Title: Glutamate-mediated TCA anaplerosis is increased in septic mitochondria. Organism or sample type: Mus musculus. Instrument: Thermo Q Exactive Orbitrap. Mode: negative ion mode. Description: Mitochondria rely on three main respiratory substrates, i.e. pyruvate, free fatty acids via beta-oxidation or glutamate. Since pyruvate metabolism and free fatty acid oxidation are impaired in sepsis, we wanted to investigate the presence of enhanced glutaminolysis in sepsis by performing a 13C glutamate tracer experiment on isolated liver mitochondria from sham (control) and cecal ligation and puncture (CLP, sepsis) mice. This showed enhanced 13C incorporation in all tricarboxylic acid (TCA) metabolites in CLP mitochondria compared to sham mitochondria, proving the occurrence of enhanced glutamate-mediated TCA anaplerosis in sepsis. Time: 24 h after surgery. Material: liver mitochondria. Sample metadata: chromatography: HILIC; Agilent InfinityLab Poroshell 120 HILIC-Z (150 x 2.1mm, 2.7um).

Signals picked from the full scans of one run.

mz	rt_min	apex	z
210.150	22.32	5.5e6	1
87.045	22.35	6.2e6	-
159.103	22.36	4.0e7	-
212.076	22.41	6.7e6	-
159.103	22.51	3.7e7	-
141.017	22.51	1.4e7	-
87.045	22.53	7.3e6	-
212.076	22.54	6.6e6	-
87.045	22.56	7.2e6	-
156.103	22.56	5.9e6	-
87.045	22.58	6.5e6	-
212.130	22.58	6.1e6	1
159.103	22.61	3.3e7	-
156.103	22.61	6.5e6	1
141.017	22.74	1.4e7	-
87.045	22.78	6.8e6	-
87.045	22.79	7.3e6	-
212.076	22.80	6.4e6	-
159.103	22.82	3.4e7	-
141.017	22.87	1.5e7	-
87.045	22.87	6.8e6	-
300.255	22.89	8.4e6	1
87.045	22.96	7.0e6	-
212.076	22.96	6.8e6	-
168.990	22.99	8.3e6	-
159.103	23.01	3.3e7	-
87.045	23.01	7.4e6	-
168.990	23.07	8.1e7	1
212.980	23.07	4.2e7	1
628.176	23.07	8.0e6	1
141.017	23.14	1.5e7	-
159.103	23.15	3.0e7	-
87.045	23.15	6.9e6	-
159.103	23.22	2.8e7	-
209.166	23.22	1.0e7	1
270.245	23.22	6.2e6	1
87.045	23.28	6.5e6	-
168.990	23.30	7.8e6	-
141.017	23.31	1.7e7	-
141.017	23.36	1.4e7	-
168.990	23.38	7.1e6	-
212.076	23.40	7.5e6	-
168.990	23.45	6.7e6	-
87.045	23.45	6.2e6	-
141.017	23.49	1.8e7	-
212.076	23.50	7.5e6	-
196.135	23.50	6.2e6	-
339.302	23.53	1.0e7	1
399.324	23.54	1.2e7	1
159.103	23.57	2.1e7	-
196.135	23.58	1.3e7	1
212.076	23.61	7.6e6	-
212.130	23.67	6.7e6	1
159.103	23.75	1.9e7	-
212.076	23.78	7.7e6	-
128.108	23.82	1.1e7	-
226.145	23.83	1.0e8	-
159.103	23.84	1.8e7	-
87.045	23.84	5.9e6	-
128.108	23.85	1.8e7	-
212.076	23.86	7.8e6	-
226.145	23.87	1.3e8	1
308.149	23.88	7.5e6	1
128.108	23.90	1.6e7	1
139.077	23.92	8.6e6	-
139.077	23.94	1.8e7	-
139.077	23.97	2.8e7	-
141.017	23.98	1.8e7	-
139.077	24.00	3.9e7	-
141.017	24.00	1.7e7	-
212.076	24.01	8.2e6	-
211.134	24.06	3.5e7	1
282.208	24.06	7.9e6	1
212.076	24.09	7.9e6	-
139.077	24.13	3.2e7	-
141.017	24.13	1.8e7	-
139.077	24.15	2.5e7	-
159.103	24.17	1.4e7	-
212.076	24.18	7.9e6	-
212.076	24.30	8.3e6	-
156.103	24.30	8.0e6	1
156.103	24.33	8.4e6	1
141.017	24.34	1.8e7	-
159.103	24.34	1.5e7	-
139.077	24.37	5.6e6	-
87.045	24.45	5.7e6	-
139.077	24.49	5.2e6	-
141.017	24.53	1.7e7	-
141.017	24.61	1.7e7	-
242.140	24.64	1.4e7	1
284.260	24.65	5.5e7	1
159.103	24.67	1.4e7	-
212.076	24.75	8.2e6	-
141.017	24.81	1.8e7	-
141.017	24.83	2.1e7	-
141.017	24.86	1.7e7	-
170.119	24.88	1.2e7	-
141.017	24.89	1.3e7	-
73.030	24.90	1.9e7	1
73.030	24.91	1.9e7	1
226.145	24.92	1.2e8	1
475.280	24.92	2.2e7	1
453.298	24.92	1.0e7	1
73.030	24.93	2.1e7	1
308.149	24.93	2.1e7	1
170.119	24.93	1.6e7	1
211.154	24.97	4.0e7	1
141.017	24.99	1.4e7	-
210.150	25.00	3.7e8	-
141.017	25.01	1.7e7	-
212.076	25.08	8.5e6	-
159.103	25.12	1.1e7	-
141.017	25.15	1.9e7	-
211.154	25.18	8.9e6	-
236.097	25.21	5.3e6	1
156.103	25.24	6.2e6	-
156.103	25.30	1.2e7	1
159.103	25.30	1.1e7	-
87.045	25.30	6.0e6	-
242.177	25.35	7.2e6	1
159.103	25.49	1.0e7	-
211.135	25.52	6.0e6	1
212.076	25.58	9.0e6	-
228.161	25.60	5.8e6	1
295.203	25.74	6.2e6	1
141.017	25.83	1.8e7	-
208.102	25.83	5.9e6	1
298.203	25.85	6.1e6	1
141.017	25.87	2.0e7	-
159.103	25.87	9.5e6	-
240.161	26.02	6.5e6	1
87.045	26.04	6.8e6	-
141.017	26.07	1.8e7	-
141.017	26.15	2.1e7	1
159.103	26.15	1.0e7	-
141.017	26.18	1.8e7	-
210.151	26.33	1.0e7	-
212.076	26.36	1.0e7	-
212.076	26.43	9.5e6	-
212.076	26.49	1.0e7	-
224.166	26.63	1.2e7	-
145.087	26.65	5.6e6	1
298.203	26.66	1.6e7	1
224.166	26.67	1.6e7	1
385.272	26.68	1.4e7	1
141.017	26.69	1.8e7	-
212.076	26.73	1.0e7	-
141.017	26.75	2.1e7	-
141.017	26.80	2.0e7	-
212.076	26.81	1.1e7	-
282.208	26.83	1.5e7	1
293.177	26.92	1.8e7	1
141.017	26.93	1.8e7	-
156.103	27.02	5.8e6	1
212.076	27.14	1.1e7	-
344.245	27.16	1.5e7	1
348.266	27.18	5.5e6	1
212.076	27.23	1.1e7	-
212.076	27.30	1.1e7	-
159.103	27.30	8.1e6	-
212.076	27.33	1.1e7	-
212.076	27.41	1.1e7	-
141.017	27.44	1.9e7	-
159.103	27.44	8.5e6	-
212.076	27.50	1.2e7	-
141.017	27.53	1.8e7	-
367.261	27.66	5.2e7	1
157.124	27.66	8.1e6	-
87.045	27.68	5.6e6	-
157.124	27.71	1.8e7	1
159.103	27.72	8.2e6	-
326.307	27.75	1.5e7	1
159.103	27.81	7.8e6	-
212.076	27.82	1.2e7	-
212.076	27.91	1.2e7	-
159.103	27.99	8.0e6	-
141.017	28.00	1.7e7	-
230.177	28.07	1.3e7	1
312.180	28.07	1.1e7	1
141.017	28.10	1.3e7	-
395.245	28.11	7.2e6	1
159.103	28.14	7.3e6	-
255.234	28.19	1.6e7	-
212.076	28.19	1.2e7	-
141.017	28.23	1.5e7	-
212.076	28.26	1.3e7	-
255.234	28.28	3.4e7	-
277.182	28.30	6.3e6	1
409.345	28.40	2.3e7	1
282.208	28.42	5.9e6	1
212.076	28.43	1.3e7	-
283.265	28.48	1.2e7	-
255.234	28.52	2.0e8	-
409.345	28.60	1.4e7	1
255.234	28.61	2.9e8	1
212.076	28.61	1.4e7	-
256.237	28.66	5.8e7	-
212.076	28.66	1.4e7	-
212.076	28.72	1.5e7	-
337.237	28.72	1.2e7	-
141.017	28.72	1.0e7	-
255.234	28.74	3.4e8	1
511.475	28.74	5.7e6	1
255.234	28.78	3.2e8	-
171.139	28.78	8.2e6	1
141.017	28.82	1.1e7	-
141.017	28.87	1.2e7	-
212.076	28.91	1.4e7	-
212.076	28.97	1.4e7	-
221.155	29.06	1.9e7	1
255.234	29.10	1.7e8	1
305.249	29.10	1.2e7	-
351.266	29.13	5.2e6	1
159.103	29.19	6.7e6	-
212.076	29.27	1.5e7	-
233.155	29.29	7.9e6	1
265.148	29.34	1.5e8	-
212.076	29.34	1.5e7	-
141.017	29.34	1.2e7	-
265.148	29.37	3.8e8	1
305.249	29.39	6.1e6	-
297.154	29.39	5.9e6	-
212.076	29.40	1.4e7	-
255.234	29.45	3.6e7	-
141.017	29.45	1.1e7	-
297.154	29.49	4.6e7	-
159.103	29.49	6.0e6	-
297.154	29.54	6.8e7	1
141.017	29.55	1.0e7	-
415.330	29.56	7.7e6	1
355.309	29.56	5.4e6	1
212.076	29.60	1.5e7	-
141.017	29.68	1.1e7	-
212.076	29.73	1.4e7	-
212.076	29.76	1.5e7	-
311.169	29.78	6.0e6	1
309.175	29.82	1.0e7	1
212.076	29.83	1.5e7	-
255.234	29.84	1.5e7	-
311.169	29.87	1.7e7	-
141.017	29.91	9.1e6	-
212.076	29.94	1.5e7	-
255.234	29.94	1.3e7	-
311.169	29.99	6.0e7	-
353.201	30.04	7.3e6	1
311.169	30.05	2.0e8	1
212.076	30.10	1.8e7	-
255.234	30.10	1.3e7	-
141.017	30.10	9.2e6	-
415.308	30.21	2.1e7	1
141.017	30.21	8.2e6	-
212.076	30.22	1.6e7	-
223.171	30.26	1.4e7	1
319.229	30.28	1.1e7	1
250.145	30.30	7.8e6	-
619.290	30.33	2.7e7	1
250.145	30.34	2.3e7	1
141.017	30.37	7.8e6	-
269.213	30.37	5.3e6	1
293.180	30.42	1.0e7	1
141.017	30.42	7.6e6	-
507.274	30.43	6.3e6	1
199.171	30.45	2.0e7	1
282.253	30.47	1.5e7	-
432.223	30.51	1.5e7	1
325.185	30.52	1.8e8	1
205.160	30.52	5.3e7	1
255.234	30.52	8.4e6	-
212.076	30.53	1.8e7	-
281.249	30.64	2.9e8	1
363.252	30.65	5.7e6	1
212.076	30.70	1.7e7	-
295.228	30.72	1.0e7	1
141.017	30.75	7.3e6	-
141.017	30.83	7.6e6	-
339.200	30.86	1.1e7	-
571.290	30.86	7.0e6	1
212.076	30.87	1.7e7	-
212.076	30.94	1.7e7	-
339.201	30.99	7.6e7	1
509.290	31.03	6.3e6	1
271.229	31.06	9.6e6	1
141.017	31.06	7.3e6	-
405.288	31.07	5.2e6	1
225.187	31.11	8.7e6	1
212.076	31.15	1.7e7	-
415.308	31.19	5.7e6	1
255.234	31.32	7.0e6	-
212.076	31.33	1.7e7	-
331.265	31.39	7.1e6	1
212.076	31.44	1.6e7	-
255.234	31.44	7.4e6	-
141.017	31.44	6.9e6	-
297.244	31.47	8.6e6	1
391.289	31.52	7.8e6	1
212.076	31.54	1.7e7	-
251.202	31.59	7.6e6	1
255.234	31.69	6.5e6	-
427.392	31.70	1.3e7	1
269.249	31.72	5.8e6	1
141.017	31.80	7.1e6	-
413.376	31.86	6.4e6	1
255.234	31.86	6.4e6	-
254.372	31.88	7.0e7	1
212.076	31.90	1.7e7	-
253.366	31.90	1.6e7	1
599.321	31.93	4.6e7	1
212.076	31.94	1.7e7	-
141.017	31.95	5.4e6	-
141.017	32.00	6.5e6	-
255.234	32.00	5.9e6	-
212.076	32.01	1.7e7	-
227.202	32.05	4.1e7	1
212.076	32.07	1.7e7	-
307.265	32.08	1.1e7	1
414.302	32.10	6.4e6	1
212.076	32.14	1.7e7	-
301.218	32.18	2.4e7	1
255.234	32.19	6.3e6	-
299.202	32.23	9.3e6	1
277.218	32.26	3.5e7	1
212.076	32.27	1.7e7	-
427.392	32.32	1.2e7	1
255.234	32.37	6.0e6	-
212.076	32.38	1.9e7	-
141.017	32.38	7.0e6	-
255.234	32.46	6.1e6	-
253.218	32.55	9.3e7	1
141.017	32.65	6.4e6	-
141.017	32.80	6.6e6	-
255.234	32.80	6.5e6	-
327.234	32.90	3.5e8	1
655.473	32.90	1.8e7	1
212.076	32.95	1.9e7	1
241.218	32.96	1.0e7	-
241.218	33.00	1.5e7	1
255.234	33.05	6.2e6	-
141.017	33.06	7.0e6	-
304.237	33.10	3.4e7	-
304.237	33.13	8.1e7	-
885.545	33.16	6.1e6	-
303.234	33.17	4.4e8	1
212.076	33.17	1.8e7	-
607.474	33.17	1.7e7	1
385.237	33.17	5.5e6	1
280.237	33.21	6.2e6	-
583.474	33.25	5.4e6	1
212.075	33.26	1.8e7	-
279.233	33.28	6.3e8	-
279.234	33.31	6.5e8	1
212.076	33.31	1.8e7	-
559.474	33.31	1.7e7	1
361.237	33.32	7.3e6	1
110.976	33.32	7.1e6	1
141.017	33.32	6.6e6	-
141.017	33.38	6.9e6	-
212.076	33.39	1.8e7	-
141.017	33.41	8.2e6	-
212.076	33.42	1.8e7	-
695.312	33.43	8.5e6	1
141.017	33.50	8.9e6	-
255.234	33.50	5.7e6	-
255.234	33.61	6.4e6	-
267.234	33.61	5.6e6	1
255.234	33.74	6.2e6	-
141.017	33.82	1.6e7	-
391.289	33.83	6.0e6	-
255.234	33.83	5.4e6	-
212.076	33.84	1.7e7	-
141.017	33.87	1.7e7	-
283.265	33.90	1.2e7	-
212.076	34.00	1.6e7	-
284.268	34.00	5.4e6	1
283.265	34.04	2.8e7	1
141.017	34.06	2.8e7	-
141.017	34.17	3.4e7	-
141.017	34.26	5.0e7	-
212.076	34.31	1.1e7	-
141.017	34.32	6.3e7	1
305.024	34.32	1.7e7	1
223.021	34.32	1.0e7	1
387.027	34.34	2.0e7	1
469.031	34.34	1.3e7	1
551.034	34.34	7.9e6	1
141.017	34.42	5.7e7	1
212.076	34.43	1.0e7	-
212.076	34.50	9.9e6	-
305.024	34.51	1.2e7	-
141.017	34.53	4.6e7	-
212.076	34.65	9.3e6	-
141.017	34.71	3.1e7	-
141.017	34.73	3.0e7	-
212.076	34.78	9.3e6	-
141.017	34.80	2.6e7	-
201.026	34.85	2.1e7	-
201.026	34.88	2.4e7	1
141.017	34.92	1.8e7	-
212.076	34.93	9.4e6	-
141.017	34.98	1.8e7	-
217.004	34.98	1.2e7	1
212.076	35.00	8.8e6	-
217.004	35.07	1.1e7	-
201.026	35.07	9.5e6	-
141.017	35.12	1.5e7	-
141.017	35.25	1.5e7	-
141.017	35.46	9.8e6	-
141.017	35.52	9.2e6	-
141.017	35.85	8.6e6	-
141.017	36.03	9.2e6	-
141.017	36.26	7.1e6	-
141.017	36.34	6.5e6	-
141.017	36.97	5.4e6	-
